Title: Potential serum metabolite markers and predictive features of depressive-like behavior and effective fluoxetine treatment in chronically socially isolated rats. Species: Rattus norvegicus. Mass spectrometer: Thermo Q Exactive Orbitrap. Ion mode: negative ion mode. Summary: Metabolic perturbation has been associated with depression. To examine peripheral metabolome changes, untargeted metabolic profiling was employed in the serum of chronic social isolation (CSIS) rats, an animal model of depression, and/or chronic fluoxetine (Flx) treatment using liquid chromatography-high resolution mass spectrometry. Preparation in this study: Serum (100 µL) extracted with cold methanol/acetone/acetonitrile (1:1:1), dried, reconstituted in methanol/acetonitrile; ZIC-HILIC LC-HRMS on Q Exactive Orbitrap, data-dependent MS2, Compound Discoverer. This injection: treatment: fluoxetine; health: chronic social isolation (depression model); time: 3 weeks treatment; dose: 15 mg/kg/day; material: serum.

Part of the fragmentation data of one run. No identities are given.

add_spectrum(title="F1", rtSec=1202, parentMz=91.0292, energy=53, ms2=[
    (51.8548, 225),
    (77.3520, 252),
    (80.8885, 263),
    (91.0295, 999)
])

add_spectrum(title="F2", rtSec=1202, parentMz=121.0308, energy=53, ms2=[
    (50.4573, 169),
    (51.2366, 162),
    (53.6831, 160),
    (79.9325, 204),
    (121.0309, 999)
])

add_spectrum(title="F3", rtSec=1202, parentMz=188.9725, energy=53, ms2=[
    (51.8108, 732),
    (59.0138, 877),
    (66.5197, 843),
    (79.4643, 911),
    (110.6028, 999),
    (180.3468, 924),
    (185.0181, 886)
])

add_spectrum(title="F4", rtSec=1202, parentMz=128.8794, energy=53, ms2=[
    (72.7025, 915),
    (81.8600, 872),
    (109.2965, 965),
    (111.9139, 999)
])

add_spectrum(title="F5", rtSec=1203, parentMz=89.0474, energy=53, ms2=[
    (71.0139, 999),
    (87.0095, 628)
])

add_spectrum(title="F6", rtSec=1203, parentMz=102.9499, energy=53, ms2=[
    (57.0345, 487),
    (59.0137, 999),
    (73.0298, 753)
])

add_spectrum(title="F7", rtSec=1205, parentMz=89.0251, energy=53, ms2=[
    (71.0138, 36),
    (87.0095, 24),
    (89.0251, 999)
])

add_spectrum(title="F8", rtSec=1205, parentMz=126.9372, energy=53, ms2=[
    (64.4285, 223),
    (66.7439, 193),
    (78.7167, 257),
    (82.9466, 999),
    (86.5633, 215)
])

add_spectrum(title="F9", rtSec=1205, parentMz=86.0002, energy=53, ms2=[
    (69.3543, 703),
    (86.0001, 999)
])

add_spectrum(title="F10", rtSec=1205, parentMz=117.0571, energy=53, ms2=[
    (73.0303, 398),
    (84.0071, 280),
    (99.9272, 999),
    (101.9108, 343),
    (117.0575, 587)
])

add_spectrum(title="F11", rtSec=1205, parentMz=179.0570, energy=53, ms2=[
    (54.0145, 353),
    (56.0060, 409),
    (57.9755, 514),
    (66.8959, 379),
    (122.9609, 615),
    (150.9552, 999)
])

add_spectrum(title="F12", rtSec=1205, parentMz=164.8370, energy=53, ms2=[
    (55.4942, 979),
    (56.9513, 932),
    (60.2779, 957),
    (88.5340, 999),
    (90.9604, 895),
    (108.1553, 955),
    (138.4671, 921)
])

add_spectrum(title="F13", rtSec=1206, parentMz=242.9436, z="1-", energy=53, ms2=[
    (72.7548, 904),
    (143.2886, 999)
])

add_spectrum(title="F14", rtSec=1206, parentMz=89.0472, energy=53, ms2=[
    (71.0139, 999),
    (87.0094, 597)
])

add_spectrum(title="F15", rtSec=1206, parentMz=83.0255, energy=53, ms2=[
    (58.5049, 532),
    (83.0257, 999)
])

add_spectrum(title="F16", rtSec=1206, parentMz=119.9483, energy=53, ms2=[
    (61.9883, 999),
    (62.2780, 176)
])

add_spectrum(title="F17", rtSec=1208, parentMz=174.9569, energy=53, ms2=[
    (90.9722, 544),
    (118.9677, 827),
    (146.9625, 999),
    (174.9571, 115)
])

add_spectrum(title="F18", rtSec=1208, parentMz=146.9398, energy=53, ms2=[
    (61.9882, 999),
    (87.9260, 76),
    (89.0249, 65),
    (90.9721, 174),
    (96.8698, 45),
    (118.9675, 330)
])

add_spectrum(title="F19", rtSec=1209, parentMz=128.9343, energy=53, ms2=[
    (53.6446, 999),
    (53.6883, 884),
    (57.1078, 907),
    (57.6497, 892),
    (71.4031, 859),
    (75.2698, 989),
    (80.1390, 873),
    (85.3208, 900),
    (107.9413, 855),
    (113.5867, 925)
])

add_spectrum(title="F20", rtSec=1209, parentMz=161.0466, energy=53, ms2=[
    (50.1431, 440),
    (54.6165, 675),
    (64.4423, 476),
    (73.0300, 999)
])

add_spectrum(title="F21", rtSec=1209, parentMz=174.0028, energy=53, ms2=[
    (61.9883, 999),
    (74.3614, 64),
    (77.7210, 52),
    (82.3700, 57),
    (88.1771, 58),
    (91.9740, 70),
    (92.0729, 69),
    (92.5712, 52),
    (130.6633, 63),
    (136.2906, 55)
])

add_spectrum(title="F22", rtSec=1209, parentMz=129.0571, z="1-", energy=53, ms2=[
    (63.9224, 556),
    (74.9779, 587),
    (85.0664, 999),
    (87.0458, 711),
    (91.9766, 621)
])

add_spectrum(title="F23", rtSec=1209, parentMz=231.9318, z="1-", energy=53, ms2=[
    (79.4277, 816),
    (96.7153, 871),
    (103.4411, 783),
    (112.3278, 745),
    (150.4011, 835),
    (160.6358, 798),
    (189.1019, 791),
    (204.4689, 911),
    (210.3988, 816),
    (227.2293, 999)
])

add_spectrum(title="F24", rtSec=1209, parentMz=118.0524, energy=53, ms2=[
    (64.8385, 919),
    (70.1634, 911),
    (70.5946, 947),
    (74.6564, 807),
    (83.6889, 999)
])

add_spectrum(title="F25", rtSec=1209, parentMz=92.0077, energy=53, ms2=[
    (53.8906, 999),
    (56.9167, 941),
    (59.0723, 898),
    (86.5554, 971)
])

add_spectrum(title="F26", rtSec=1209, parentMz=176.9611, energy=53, ms2=[
    (51.0704, 811),
    (104.9214, 894),
    (122.9129, 903),
    (171.0885, 999)
])

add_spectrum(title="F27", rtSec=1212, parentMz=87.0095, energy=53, ms2=[
    (50.5532, 167),
    (60.2880, 207),
    (79.4583, 214),
    (81.1987, 217),
    (87.0094, 999)
])

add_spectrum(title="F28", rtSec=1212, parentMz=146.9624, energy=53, ms2=[
    (61.8970, 44),
    (61.9883, 999),
    (81.9937, 45),
    (90.9719, 256),
    (92.9730, 42),
    (98.0330, 40),
    (102.9498, 97),
    (118.9673, 216)
])

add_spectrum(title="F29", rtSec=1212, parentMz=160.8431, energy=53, ms2=[
    (54.1378, 220),
    (57.0963, 241),
    (59.0138, 343),
    (67.2711, 235),
    (100.0951, 305),
    (122.4594, 281),
    (160.8431, 999)
])

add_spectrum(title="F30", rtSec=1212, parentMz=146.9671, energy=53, ms2=[
    (61.9883, 999),
    (68.9122, 54),
    (74.9872, 61),
    (87.1028, 51),
    (89.0252, 78),
    (90.9722, 297),
    (100.0456, 52),
    (102.9507, 61),
    (118.9678, 398)
])

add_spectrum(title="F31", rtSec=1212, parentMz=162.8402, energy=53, ms2=[
    (51.0393, 355),
    (69.0308, 325),
    (75.9388, 304),
    (162.8403, 999)
])

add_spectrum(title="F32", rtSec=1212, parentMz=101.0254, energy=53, ms2=[
    (59.0137, 863),
    (68.6146, 835),
    (71.0144, 941),
    (101.0255, 999)
])

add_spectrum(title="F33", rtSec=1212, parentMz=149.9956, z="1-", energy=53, ms2=[
    (54.7021, 821),
    (57.1459, 818),
    (59.6907, 912),
    (67.0079, 999),
    (67.3405, 869),
    (116.9749, 938),
    (125.2009, 965)
])

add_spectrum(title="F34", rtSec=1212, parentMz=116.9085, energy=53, ms2=[
    (57.9137, 616),
    (58.6857, 582),
    (62.7253, 520),
    (86.6158, 593),
    (96.4336, 654),
    (99.9267, 999)
])

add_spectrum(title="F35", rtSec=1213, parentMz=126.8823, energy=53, ms2=[
    (67.9534, 322),
    (82.9467, 999),
    (100.8469, 335),
    (106.3396, 327),
    (126.8826, 500)
])

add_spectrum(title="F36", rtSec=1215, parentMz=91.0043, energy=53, ms2=[
    (77.0085, 999),
    (82.0330, 801)
])

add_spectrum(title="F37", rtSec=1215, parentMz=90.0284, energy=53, ms2=[
    (54.8905, 40),
    (65.8223, 43),
    (75.9909, 44),
    (79.5268, 46),
    (90.0285, 999)
])

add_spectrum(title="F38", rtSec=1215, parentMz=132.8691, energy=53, ms2=[
    (52.9546, 134),
    (132.8691, 999)
])

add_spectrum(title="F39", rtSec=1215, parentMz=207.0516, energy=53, ms2=[
    (50.3892, 641),
    (66.6777, 777),
    (67.1726, 801),
    (67.2655, 819),
    (70.7853, 775),
    (137.5402, 841),
    (173.6470, 999),
    (201.3896, 882),
    (205.2471, 890)
])

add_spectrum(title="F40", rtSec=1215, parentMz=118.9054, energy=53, ms2=[
    (53.1462, 684),
    (68.3367, 999),
    (80.6346, 832),
    (101.7013, 896)
])

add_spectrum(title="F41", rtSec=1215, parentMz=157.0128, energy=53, ms2=[
    (62.4650, 197),
    (83.3769, 226),
    (89.0250, 999),
    (91.9749, 276)
])

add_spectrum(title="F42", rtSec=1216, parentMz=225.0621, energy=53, ms2=[
    (51.8283, 790),
    (58.2154, 771),
    (98.2580, 772),
    (100.0852, 999),
    (107.6302, 825),
    (108.3135, 719),
    (132.1614, 805),
    (179.3841, 821)
])

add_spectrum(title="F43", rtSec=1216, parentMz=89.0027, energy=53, ms2=[
    (71.0139, 999),
    (87.0095, 631)
])

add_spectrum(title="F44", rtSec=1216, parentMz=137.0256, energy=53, ms2=[
    (50.0299, 148),
    (67.0353, 159),
    (93.0356, 999),
    (137.0251, 268)
])

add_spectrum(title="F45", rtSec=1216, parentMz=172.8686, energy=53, ms2=[
    (53.4976, 999),
    (57.4773, 847),
    (58.2836, 694),
    (64.4983, 730),
    (82.0401, 729),
    (88.8746, 869),
    (121.2885, 848)
])

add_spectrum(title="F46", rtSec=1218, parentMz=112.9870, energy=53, ms2=[
    (51.4450, 115),
    (53.0773, 117),
    (54.7255, 118),
    (60.7566, 145),
    (68.5922, 125),
    (68.9957, 999),
    (79.1073, 133),
    (101.5148, 128)
])

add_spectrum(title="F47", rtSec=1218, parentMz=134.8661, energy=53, ms2=[
    (63.9642, 90),
    (89.0252, 212),
    (100.0484, 108),
    (134.8669, 999)
])

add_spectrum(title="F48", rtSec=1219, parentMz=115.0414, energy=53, ms2=[
    (53.3784, 999),
    (72.6423, 903)
])

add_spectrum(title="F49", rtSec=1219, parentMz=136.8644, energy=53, ms2=[
    (70.5781, 224),
    (78.5844, 226),
    (93.0355, 999),
    (134.1339, 258),
    (136.8643, 542)
])

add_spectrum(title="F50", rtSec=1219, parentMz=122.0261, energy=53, ms2=[
    (51.1152, 348),
    (53.4004, 350),
    (54.3379, 356),
    (55.5405, 356),
    (61.9883, 999),
    (64.8244, 379),
    (72.4065, 353),
    (94.0306, 767),
    (122.0264, 755)
])

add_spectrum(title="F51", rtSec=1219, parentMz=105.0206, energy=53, ms2=[
    (56.4014, 901),
    (59.0137, 999),
    (63.1031, 905),
    (72.6979, 960)
])

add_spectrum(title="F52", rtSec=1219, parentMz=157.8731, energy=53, ms2=[
    (57.9754, 999),
    (60.3181, 345),
    (63.0455, 348),
    (63.5605, 362),
    (131.2631, 404)
])

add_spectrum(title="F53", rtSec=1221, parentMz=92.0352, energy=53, ms2=[
    (58.9781, 78),
    (80.0718, 67),
    (92.0354, 999)
])

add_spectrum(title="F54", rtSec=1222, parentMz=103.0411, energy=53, ms2=[
    (54.0703, 250),
    (57.0344, 507),
    (59.0137, 970),
    (73.0297, 733),
    (85.0792, 276),
    (103.0413, 999)
])

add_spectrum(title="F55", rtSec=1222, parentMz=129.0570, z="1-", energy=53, ms2=[
    (58.1337, 491),
    (61.7751, 517),
    (84.9437, 999),
    (90.2317, 723),
    (91.3721, 598),
    (126.0804, 626)
])

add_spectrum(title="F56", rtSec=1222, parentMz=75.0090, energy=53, ms2=[
    (52.8815, 85),
    (53.9388, 88),
    (63.0939, 84),
    (66.7284, 86),
    (67.0790, 117),
    (75.0089, 999)
])

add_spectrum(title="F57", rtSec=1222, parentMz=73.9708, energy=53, ms2=[
    (54.3828, 965),
    (59.1356, 992),
    (63.6143, 975),
    (64.8342, 999)
])

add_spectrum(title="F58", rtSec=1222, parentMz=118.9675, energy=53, ms2=[
    (52.1720, 834),
    (55.8420, 915),
    (57.2108, 819),
    (61.1021, 915),
    (82.4867, 889),
    (88.3912, 999)
])

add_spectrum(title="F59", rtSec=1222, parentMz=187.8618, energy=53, ms2=[
    (55.9918, 519),
    (61.9883, 803),
    (79.0630, 566),
    (138.1814, 572),
    (141.8693, 999),
    (142.1195, 585)
])

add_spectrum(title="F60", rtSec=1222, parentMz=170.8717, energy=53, ms2=[
    (55.0305, 837),
    (74.9541, 941),
    (101.8997, 999)
])

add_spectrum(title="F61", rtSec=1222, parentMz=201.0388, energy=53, ms2=[
    (58.4684, 235),
    (61.5724, 265),
    (89.0251, 999),
    (95.7494, 259),
    (150.4290, 301)
])

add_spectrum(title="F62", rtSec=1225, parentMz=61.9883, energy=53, ms2=[
    (61.9882, 999)
])

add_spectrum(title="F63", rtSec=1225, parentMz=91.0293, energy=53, ms2=[
    (61.5482, 426),
    (68.9066, 458),
    (91.0294, 999)
])

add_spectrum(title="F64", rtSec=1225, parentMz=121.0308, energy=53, ms2=[
    (60.3074, 179),
    (63.8469, 202),
    (73.8543, 189),
    (83.6504, 196),
    (91.9167, 234),
    (91.9727, 234),
    (116.4790, 230),
    (121.0308, 999)
])

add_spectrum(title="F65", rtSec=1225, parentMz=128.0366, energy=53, ms2=[
    (50.5768, 601),
    (56.3387, 483),
    (60.5810, 483),
    (71.4575, 566),
    (74.6087, 523),
    (86.5492, 603),
    (110.6701, 567),
    (128.0367, 999)
])

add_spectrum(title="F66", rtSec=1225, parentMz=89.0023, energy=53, ms2=[
    (71.0140, 999),
    (87.0094, 837)
])

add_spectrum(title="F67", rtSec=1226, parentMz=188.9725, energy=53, ms2=[
    (91.9737, 999),
    (95.0327, 790),
    (182.1917, 778),
    (185.8968, 859)
])

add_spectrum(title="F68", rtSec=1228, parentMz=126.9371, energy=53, ms2=[
    (77.9319, 239),
    (82.9466, 999),
    (82.9719, 237)
])

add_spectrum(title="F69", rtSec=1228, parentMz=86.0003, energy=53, ms2=[
    (54.7866, 349),
    (55.0019, 259),
    (62.5007, 301),
    (69.6857, 367),
    (86.0001, 999)
])

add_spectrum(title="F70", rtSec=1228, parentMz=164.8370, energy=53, ms2=[
    (72.0856, 542),
    (73.8741, 480),
    (76.9754, 515),
    (164.8375, 999)
])

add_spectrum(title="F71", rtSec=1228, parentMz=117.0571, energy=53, ms2=[
    (69.7350, 607),
    (73.0297, 832),
    (95.5621, 613),
    (99.9269, 999)
])

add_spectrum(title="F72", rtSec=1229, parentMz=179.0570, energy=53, ms2=[
    (57.9759, 755),
    (64.2068, 999),
    (90.2828, 768),
    (113.7530, 901),
    (150.6347, 992)
])

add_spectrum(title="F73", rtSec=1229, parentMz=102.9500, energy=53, ms2=[
    (57.0345, 493),
    (59.0137, 999),
    (61.9684, 250),
    (73.0299, 413)
])

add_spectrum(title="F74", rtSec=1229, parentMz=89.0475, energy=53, ms2=[
    (71.0139, 999),
    (87.0095, 698)
])

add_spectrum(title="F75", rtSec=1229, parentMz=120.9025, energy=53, ms2=[
    (58.6505, 999)
])

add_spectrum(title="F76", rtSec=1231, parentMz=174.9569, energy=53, ms2=[
    (61.9884, 27),
    (84.9327, 26),
    (90.9721, 539),
    (91.9758, 24),
    (93.9110, 25),
    (118.9676, 961),
    (123.8560, 28),
    (146.9624, 999),
    (174.9572, 119)
])

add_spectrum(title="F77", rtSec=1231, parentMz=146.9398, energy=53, ms2=[
    (61.9883, 999),
    (67.0942, 61),
    (73.0758, 56),
    (89.0250, 127),
    (90.9720, 104),
    (118.9672, 136)
])

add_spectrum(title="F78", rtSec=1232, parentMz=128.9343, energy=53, ms2=[
    (71.4479, 545),
    (77.8149, 509),
    (82.4994, 517),
    (84.9437, 999)
])

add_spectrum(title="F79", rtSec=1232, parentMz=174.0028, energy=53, ms2=[
    (56.6658, 47),
    (58.9573, 49),
    (61.6565, 45),
    (61.9883, 999),
    (67.6624, 47),
    (97.5571, 45),
    (103.7392, 52),
    (108.6996, 54),
    (162.6779, 55),
    (168.1737, 55)
])

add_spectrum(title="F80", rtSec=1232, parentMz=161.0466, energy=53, ms2=[
    (56.7657, 552),
    (70.0009, 538),
    (73.0295, 999),
    (84.4359, 654),
    (86.5334, 563),
    (92.6960, 570),
    (106.8281, 740)
])

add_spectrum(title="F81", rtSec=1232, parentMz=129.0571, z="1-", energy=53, ms2=[
    (69.0105, 520),
    (82.9797, 559),
    (85.0664, 999),
    (122.9470, 644)
])

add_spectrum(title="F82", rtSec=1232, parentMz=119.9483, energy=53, ms2=[
    (56.9250, 112),
    (58.5900, 110),
    (59.7156, 141),
    (61.9883, 999),
    (86.7514, 133),
    (102.3485, 136)
])

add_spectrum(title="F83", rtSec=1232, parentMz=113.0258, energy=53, ms2=[
    (53.5446, 130),
    (53.8843, 131),
    (54.2668, 128),
    (55.5923, 135),
    (66.7910, 130),
    (68.6513, 147),
    (68.9957, 999),
    (75.5960, 166),
    (85.0303, 162),
    (85.0827, 150)
])

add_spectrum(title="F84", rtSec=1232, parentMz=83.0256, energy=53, ms2=[
    (52.0156, 358),
    (52.9235, 327),
    (77.5791, 346),
    (83.0256, 999)
])

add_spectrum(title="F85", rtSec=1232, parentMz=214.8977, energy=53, ms2=[
    (54.7790, 794),
    (58.6253, 741),
    (58.8383, 701),
    (75.1960, 788),
    (88.7429, 999),
    (116.4418, 947)
])

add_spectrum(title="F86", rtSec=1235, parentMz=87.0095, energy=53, ms2=[
    (77.3374, 230),
    (87.0095, 999)
])

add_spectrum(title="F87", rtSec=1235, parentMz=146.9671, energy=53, ms2=[
    (61.9883, 999),
    (75.0486, 40),
    (89.0253, 83),
    (98.9650, 38),
    (118.9678, 69)
])

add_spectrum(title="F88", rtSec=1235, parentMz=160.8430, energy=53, ms2=[
    (59.0137, 196),
    (73.0296, 501),
    (74.0273, 208),
    (160.8431, 999)
])

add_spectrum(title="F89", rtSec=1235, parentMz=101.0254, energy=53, ms2=[
    (74.0000, 785),
    (80.5344, 897),
    (95.3090, 836),
    (101.0258, 999)
])

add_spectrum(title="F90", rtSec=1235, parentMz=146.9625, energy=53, ms2=[
    (61.9882, 999),
    (87.9258, 43),
    (89.0248, 62),
    (90.9718, 47),
    (130.9305, 41),
    (138.8842, 39)
])

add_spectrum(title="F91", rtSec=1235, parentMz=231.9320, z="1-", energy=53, ms2=[
    (50.0131, 763),
    (74.9009, 899),
    (118.1500, 933),
    (165.8950, 902),
    (222.1194, 999)
])

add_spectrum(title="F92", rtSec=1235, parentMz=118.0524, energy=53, ms2=[
    (55.6561, 888),
    (60.3892, 798),
    (65.5119, 798),
    (69.8769, 931),
    (74.0249, 871),
    (74.7225, 791),
    (93.3406, 999),
    (102.2411, 950),
    (107.0595, 842),
    (107.6981, 858)
])

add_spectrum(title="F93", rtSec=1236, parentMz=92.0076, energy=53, ms2=[
    (51.5368, 753),
    (68.8898, 906),
    (73.0626, 905),
    (83.6373, 999)
])

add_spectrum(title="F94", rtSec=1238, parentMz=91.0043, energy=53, ms2=[
    (69.2471, 867),
    (70.1950, 902),
    (73.1607, 991),
    (74.9380, 921),
    (86.6616, 999)
])

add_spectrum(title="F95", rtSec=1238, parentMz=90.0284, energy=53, ms2=[
    (58.4510, 42),
    (69.7505, 51),
    (72.0177, 52),
    (75.7387, 46),
    (77.7693, 59),
    (90.0284, 999)
])

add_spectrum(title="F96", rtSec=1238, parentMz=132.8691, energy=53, ms2=[
    (51.8067, 138),
    (60.5679, 161),
    (62.6786, 140),
    (87.8906, 183),
    (108.6995, 159),
    (132.8694, 999)
])

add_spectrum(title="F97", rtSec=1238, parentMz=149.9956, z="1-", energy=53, ms2=[
    (77.6812, 977),
    (106.0059, 999),
    (139.5936, 968)
])

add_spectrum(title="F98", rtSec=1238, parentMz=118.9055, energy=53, ms2=[
    (84.9967, 726),
    (85.9892, 741),
    (101.1310, 915),
    (101.9675, 999)
])

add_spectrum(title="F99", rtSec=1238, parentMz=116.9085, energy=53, ms2=[
    (71.0503, 499),
    (73.0295, 491),
    (91.9746, 531),
    (97.9614, 307),
    (99.9268, 999),
    (110.9339, 379)
])

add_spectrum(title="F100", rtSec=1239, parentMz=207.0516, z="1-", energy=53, ms2=[
    (54.0085, 772),
    (71.9364, 879),
    (73.0297, 999),
    (86.8743, 958),
    (113.0638, 857)
])

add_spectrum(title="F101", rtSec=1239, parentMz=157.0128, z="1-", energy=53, ms2=[
    (52.0109, 170),
    (89.0252, 999),
    (120.9267, 195),
    (138.8654, 239)
])

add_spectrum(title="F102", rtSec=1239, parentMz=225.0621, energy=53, ms2=[
    (50.9526, 628),
    (119.0050, 802),
    (198.1227, 774),
    (219.9242, 999)
])

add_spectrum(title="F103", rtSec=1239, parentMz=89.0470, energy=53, ms2=[
    (71.0140, 999),
    (72.9933, 357),
    (87.0095, 860)
])

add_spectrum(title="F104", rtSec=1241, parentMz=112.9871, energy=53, ms2=[
    (56.7893, 125),
    (58.3647, 117),
    (58.6874, 110),
    (66.9259, 108),
    (68.9958, 999),
    (77.9734, 115)
])

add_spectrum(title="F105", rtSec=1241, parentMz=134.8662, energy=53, ms2=[
    (56.7948, 77),
    (73.0135, 95),
    (75.5292, 90),
    (91.9741, 89),
    (134.8668, 999)
])

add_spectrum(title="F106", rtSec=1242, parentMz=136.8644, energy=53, ms2=[
    (61.8271, 247),
    (80.9619, 338),
    (93.0356, 999),
    (100.3183, 323),
    (136.8644, 961)
])

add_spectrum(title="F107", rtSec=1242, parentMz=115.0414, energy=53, ms2=[
    (51.1135, 949),
    (63.7923, 810),
    (67.4289, 838),
    (74.8727, 983),
    (77.5836, 977),
    (80.3489, 987),
    (89.6715, 999),
    (95.0748, 903),
    (111.8638, 954)
])

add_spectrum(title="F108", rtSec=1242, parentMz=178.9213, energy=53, ms2=[
    (81.5446, 659),
    (107.4284, 692),
    (122.8948, 999)
])

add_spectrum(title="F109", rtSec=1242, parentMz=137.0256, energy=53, ms2=[
    (54.5389, 182),
    (64.6465, 224),
    (76.4253, 268),
    (76.8602, 200),
    (79.2571, 228),
    (93.0355, 999),
    (131.3542, 221)
])

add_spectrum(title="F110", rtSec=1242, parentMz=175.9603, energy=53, ms2=[
    (53.8780, 821),
    (55.2417, 789),
    (55.4660, 854),
    (62.1200, 882),
    (72.1886, 999),
    (127.1583, 891),
    (130.8642, 870)
])

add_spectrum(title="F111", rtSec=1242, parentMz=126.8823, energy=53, ms2=[
    (54.0776, 515),
    (82.9466, 999),
    (95.1336, 504)
])

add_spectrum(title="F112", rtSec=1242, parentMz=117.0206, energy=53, ms2=[
    (71.0503, 726),
    (73.0296, 501),
    (85.9204, 426),
    (99.9269, 999)
])

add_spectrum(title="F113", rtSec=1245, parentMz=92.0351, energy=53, ms2=[
    (55.8073, 57),
    (75.0258, 64),
    (75.2737, 59),
    (76.9600, 56),
    (79.5452, 67),
    (79.6756, 60),
    (92.0352, 999)
])

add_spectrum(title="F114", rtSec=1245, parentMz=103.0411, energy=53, ms2=[
    (57.0345, 585),
    (59.0137, 999),
    (74.0485, 331),
    (103.0412, 865)
])

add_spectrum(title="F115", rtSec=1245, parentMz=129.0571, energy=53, ms2=[
    (54.5387, 377),
    (56.2907, 342),
    (76.4553, 387),
    (84.9436, 999),
    (94.6044, 372),
    (112.5953, 398)
])

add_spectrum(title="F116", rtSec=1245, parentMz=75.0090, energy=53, ms2=[
    (51.6520, 107),
    (53.6728, 97),
    (63.4434, 83),
    (75.0089, 999)
])

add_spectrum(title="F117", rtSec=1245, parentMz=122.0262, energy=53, ms2=[
    (61.9883, 717),
    (67.0518, 394),
    (68.0916, 434),
    (94.0308, 999),
    (122.0261, 513)
])

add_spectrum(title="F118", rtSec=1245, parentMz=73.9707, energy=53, ms2=[
    (54.0163, 815),
    (54.8787, 799),
    (56.8851, 894),
    (71.1184, 999)
])
